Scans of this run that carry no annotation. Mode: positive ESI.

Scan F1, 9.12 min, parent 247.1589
124.0866 999
125.0826 51
125.8787 44
148.0869 129
166.1143 48

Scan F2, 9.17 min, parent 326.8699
90.9776 999
121.0636 85
148.0079 104
158.9652 586
159.9636 98
167.1118 85
197.0759 91
216.9227 85
260.9829 95
308.1693 85

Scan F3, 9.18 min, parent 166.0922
124.0865 999
125.0720 71
125.0908 60
148.0861 127

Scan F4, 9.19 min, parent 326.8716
90.9760 999
105.0047 88
125.0145 149
139.0386 91
158.9653 535
178.9685 97
184.2004 94
184.8908 126
300.8918 97
325.1093 114

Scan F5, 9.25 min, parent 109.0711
97.0100 999

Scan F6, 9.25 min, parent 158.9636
90.9767 999
92.9821 57

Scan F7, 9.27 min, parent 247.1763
80.9481 114
124.0876 999
125.0847 97
148.0915 127
149.0841 44
189.1054 52
189.1244 59
205.0975 67
206.1392 68
225.0955 49

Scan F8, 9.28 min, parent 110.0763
93.0434 520
106.0151 999

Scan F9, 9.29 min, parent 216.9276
80.9464 999
82.9494 285
90.9744 428
91.0593 428
121.0735 200
132.0556 200
158.0691 304
177.1178 209
177.1385 200

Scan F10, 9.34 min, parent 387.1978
80.9487 150
169.0357 176
184.8855 125
252.8737 125
341.1959 185
385.1864 204
385.2265 298
385.2592 255
385.3013 128
387.2021 999

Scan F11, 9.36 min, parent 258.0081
90.9766 999
104.0101 178
105.0054 67
122.0159 69
128.0790 72
137.0887 72
148.0104 126
190.0198 72
241.1487 72
256.2646 148

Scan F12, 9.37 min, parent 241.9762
106.9534 821
142.0500 577
160.0862 777
167.1418 599
172.9844 644
173.0257 688
178.8152 999
184.8883 866
209.1851 533
240.1243 599

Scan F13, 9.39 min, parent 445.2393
90.9737 115
158.9607 109
226.9552 89
310.0393 92
399.2443 169
400.2328 112
443.2383 206
443.3354 999
443.4141 100
445.2435 970

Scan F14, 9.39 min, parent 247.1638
87.9750 60
124.0649 66
124.0874 999
125.0934 176
148.0881 98
165.0709 56
165.1143 116
178.1127 56
203.1225 66
247.1676 130

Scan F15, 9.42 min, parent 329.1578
90.9745 217
148.0879 88
155.0699 91
158.9653 223
174.0664 72
202.0591 75
208.1322 72
321.8385 91
327.1819 98
329.1584 999

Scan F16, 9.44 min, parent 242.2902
85.1021 124
90.9765 65
107.9491 72
107.9669 189
158.1522 70
173.9936 142
174.1019 67
187.1305 79
226.1240 72
242.2872 999

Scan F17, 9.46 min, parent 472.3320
82.0788 297
152.9722 318
162.9950 232
163.0718 246
170.0311 232
186.8936 217
191.0119 217
255.1219 232
470.2115 232
472.3378 999

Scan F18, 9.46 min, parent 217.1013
80.9479 999
82.9368 132
90.9779 457
121.0795 194
146.0871 147
148.9336 132
176.1172 256

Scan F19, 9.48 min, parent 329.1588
90.9748 358
158.9758 75
190.9015 67
195.9674 59
207.1254 121
216.0565 67
268.1126 65
287.0201 67
327.1371 83
329.1584 999

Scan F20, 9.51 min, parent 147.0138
123.9632 999
133.9612 152

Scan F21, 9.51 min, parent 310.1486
90.9746 278
116.9714 316
124.0896 506
174.9408 405
193.0860 430
198.0175 329
213.9792 291
270.2816 999
288.1049 379
308.1139 316

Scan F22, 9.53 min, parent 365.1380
90.9769 71
158.9630 146
193.0882 39
226.7524 37
226.9559 120
237.1090 35
363.1463 48
363.1769 38
363.2015 35
365.1372 999

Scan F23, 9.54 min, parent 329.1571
81.8844 57
90.9749 124
92.9830 109
95.0851 65
150.0707 67
207.1220 65
225.1507 59
255.1201 73
327.1785 115
329.1578 999

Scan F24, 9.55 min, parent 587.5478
195.9710 106
216.9288 77
282.9498 72
300.9531 73
584.0641 148
584.3224 83
584.3958 558
584.7160 127
585.6049 106
587.5493 999

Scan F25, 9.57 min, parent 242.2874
85.1022 51
90.9738 60
110.0589 42
140.1086 60
162.0822 42
181.1543 47
195.9713 47
222.1178 53
228.1304 60
242.2850 999

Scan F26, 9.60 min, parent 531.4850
90.9766 47
158.9629 19
195.9687 24
226.9567 67
428.7680 19
435.2178 19
529.2719 20
529.3790 24
529.4128 19
531.4881 999

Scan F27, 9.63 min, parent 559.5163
87.0427 92
90.9740 118
125.0600 95
158.1269 97
158.9621 156
226.9472 97
301.1639 90
457.2756 100
516.3277 113
559.5159 999

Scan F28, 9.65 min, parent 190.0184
87.9777 584
104.0076 999
105.0029 261
106.9036 67
122.0200 122
130.0247 117
147.0053 117
147.0942 81
149.0881 136
172.0897 70

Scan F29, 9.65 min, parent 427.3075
90.9769 235
184.8885 100
204.9312 97
226.9564 226
237.1084 163
272.1193 103
371.2211 112
425.2177 292
425.2910 157
427.3046 999

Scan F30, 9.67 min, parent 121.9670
83.0587 253
108.0592 124
121.9658 999

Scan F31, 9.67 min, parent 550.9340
216.0020 618
226.9504 999
236.1398 654
243.9418 872
250.1183 654
253.9343 654
283.2791 599
298.3465 599
414.2524 527
481.2940 563

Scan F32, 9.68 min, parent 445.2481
195.9691 229
226.9508 286
242.9237 126
255.1189 198
319.8814 137
331.9494 320
341.2044 153
399.2464 221
443.2476 225
443.3299 999

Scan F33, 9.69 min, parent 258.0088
90.9762 999
105.0032 136
105.9973 68
126.0279 97
147.0187 386
148.0108 204
190.0211 125
191.0226 307
239.1487 68
241.1017 74

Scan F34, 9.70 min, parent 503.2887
135.1066 87
194.1259 80
233.0243 144
234.0284 102
247.1048 99
346.7848 80
457.2715 229
500.2484 112
501.3222 129
503.2843 999

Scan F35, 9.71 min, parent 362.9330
90.9754 516
158.9623 339
159.9662 111
226.9526 999
237.1289 85
253.1443 62
295.9038 111
295.9568 66
361.0918 64
361.1454 225

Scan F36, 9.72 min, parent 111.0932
95.0602 34
97.0081 57
98.0034 53
111.0927 999

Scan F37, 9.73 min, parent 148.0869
91.0590 53
123.9647 999
133.9574 113
148.0867 404

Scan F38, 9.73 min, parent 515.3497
195.9723 216
216.0040 77
223.0953 77
226.9535 103
294.1405 74
350.1498 77
470.3163 87
513.2706 82
513.5044 108
515.3544 999

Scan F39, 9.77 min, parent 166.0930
123.0824 46
124.0877 999
125.0718 140
148.0870 88

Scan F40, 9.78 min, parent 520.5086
226.9513 103
237.2437 110
264.2678 999
265.2746 226
282.2797 185
298.3473 123
502.5007 110
517.3435 247
518.3398 118
520.5155 704

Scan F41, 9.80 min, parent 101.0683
83.0859 41
99.0091 19
101.0711 999

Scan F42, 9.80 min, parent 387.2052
123.0423 128
139.0449 88
191.0161 153
233.1466 67
311.1900 97
341.1922 137
342.0206 103
385.2564 205
385.2866 218
387.2003 999

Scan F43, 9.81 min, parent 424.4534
90.9798 129
211.0968 99
277.1436 168
286.9851 112
333.1392 208
354.0678 105
365.2450 125
382.4098 155
422.1740 148
424.4528 999

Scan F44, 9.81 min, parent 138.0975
123.0870 999

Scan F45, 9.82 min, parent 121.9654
83.0594 162
107.0608 66
120.0784 99
121.9649 999

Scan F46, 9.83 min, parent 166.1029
124.0868 999
125.0886 108
148.0895 140

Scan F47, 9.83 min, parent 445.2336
87.9767 93
193.0900 120
217.0805 100
226.9508 143
249.0393 120
264.9899 143
399.2385 170
443.2395 170
443.3009 226
443.3361 999

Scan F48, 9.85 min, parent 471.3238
83.0419 592
90.9786 999
101.0707 914
152.0115 508
153.0145 525
233.0274 592
234.0249 592
239.1039 812
469.2563 660
469.3395 694

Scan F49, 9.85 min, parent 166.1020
124.0873 989
125.0855 89
148.0872 44
166.0992 999

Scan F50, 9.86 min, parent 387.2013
155.9274 57
169.0287 53
216.9261 130
235.0116 50
254.0509 53
342.3095 51
385.1831 98
385.2177 85
385.2596 374
387.1980 999

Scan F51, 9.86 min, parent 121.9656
82.0640 102
83.0643 88
121.9662 999

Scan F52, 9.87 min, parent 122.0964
80.0509 130
98.9499 98
107.0627 102
122.0977 999

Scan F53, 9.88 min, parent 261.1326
90.9766 205
124.0746 53
126.0295 116
164.1114 61
167.1148 45
179.1786 45
205.0816 40
244.0778 58
245.2242 53
261.1306 999

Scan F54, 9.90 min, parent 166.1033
107.0608 54
124.0876 999
125.0837 142
126.0770 42

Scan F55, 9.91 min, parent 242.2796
85.1017 419
90.9772 999
145.0897 500
147.1172 354
176.0655 387
201.1170 435
216.1258 258
225.1228 354

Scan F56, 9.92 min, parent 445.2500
101.0724 194
158.9613 190
195.9748 234
331.9478 172
341.2053 164
376.9838 159
389.1748 278
399.2385 301
443.2258 623
443.3376 999

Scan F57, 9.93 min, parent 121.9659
83.0608 104
121.9654 999

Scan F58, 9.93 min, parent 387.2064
80.9496 83
160.0100 65
169.0313 170
169.0685 75
223.0995 75
247.0959 72
261.1965 85
341.1946 380
385.2505 403
387.2020 999

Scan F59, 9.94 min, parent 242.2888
80.9425 366
87.9720 619
90.9749 999
107.9656 971
125.9926 506
128.9565 352
148.0068 324
195.9676 338
202.1304 380
227.1445 352

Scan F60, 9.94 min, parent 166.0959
124.0874 573
125.0810 67
148.0903 35
166.0987 999

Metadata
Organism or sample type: Homo sapiens
Acquired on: impact
Preparation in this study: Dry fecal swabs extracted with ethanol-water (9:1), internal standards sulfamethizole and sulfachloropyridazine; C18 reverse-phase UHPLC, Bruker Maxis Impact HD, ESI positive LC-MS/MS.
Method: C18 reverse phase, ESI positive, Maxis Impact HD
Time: day 12
Extract: ethanol-water (9:1)
Material: feces
Clinical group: healthy
Dataset: Malawi Legume Study
